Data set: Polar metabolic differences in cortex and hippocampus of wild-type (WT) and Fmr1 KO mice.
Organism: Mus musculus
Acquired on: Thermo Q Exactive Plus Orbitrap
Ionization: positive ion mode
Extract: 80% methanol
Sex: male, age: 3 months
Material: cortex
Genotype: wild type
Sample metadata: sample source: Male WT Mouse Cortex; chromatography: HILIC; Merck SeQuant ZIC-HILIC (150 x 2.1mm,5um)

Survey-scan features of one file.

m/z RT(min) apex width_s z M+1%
988.762 11.18 1.9e6 26 - -
933.998 11.18 1.2e6 22 1 20
933.553 11.18 1.1e6 26 3 193
988.938 11.18 9.2e5 25 - -
884.788 11.18 8.6e5 22 1 18
988.350 11.18 8.2e5 25 - -
988.997 11.18 8.1e5 25 1 36
988.585 11.21 2.4e6 26 1 4
988.644 11.21 2.2e6 28 1 9
215.016 11.21 1.3e6 19 1 6
884.841 11.21 6.1e5 25 - -
933.720 11.23 2.4e6 23 - -
933.665 11.23 1.9e6 26 1 9
933.776 11.23 1.8e6 26 1 8
934.054 11.23 1.0e6 19 - -
884.578 11.23 9.8e5 23 - -
884.894 11.23 6.1e5 17 1 32
988.703 11.26 2.5e6 23 - -
988.526 11.26 2.0e6 26 - -
988.467 11.26 1.8e6 23 - -
988.408 11.28 1.1e6 28 - -
884.683 11.28 9.7e5 22 - -
933.831 11.31 2.0e6 26 - -
933.942 11.31 1.6e6 25 - -
189.160 11.35 6.6e6 19 1 10
464.081 11.35 1.5e6 22 1 16
988.879 11.35 1.4e6 26 - -
884.631 11.35 1.0e6 22 - -
884.736 11.35 9.3e5 25 1 11
132.077 11.38 1.2e7 6 1 5
988.820 11.38 1.6e6 26 - -
933.609 11.38 1.4e6 25 - -
130.050 11.38 1.0e6 6 - -
765.379 11.48 6.7e5 17 - -
693.687 11.50 8.8e5 7 - -
739.898 11.50 8.5e5 17 - -
765.309 11.50 8.1e5 6 - -
739.832 11.52 1.3e6 10 - -
765.275 11.52 8.6e5 7 - -
715.999 11.52 7.4e5 13 - -
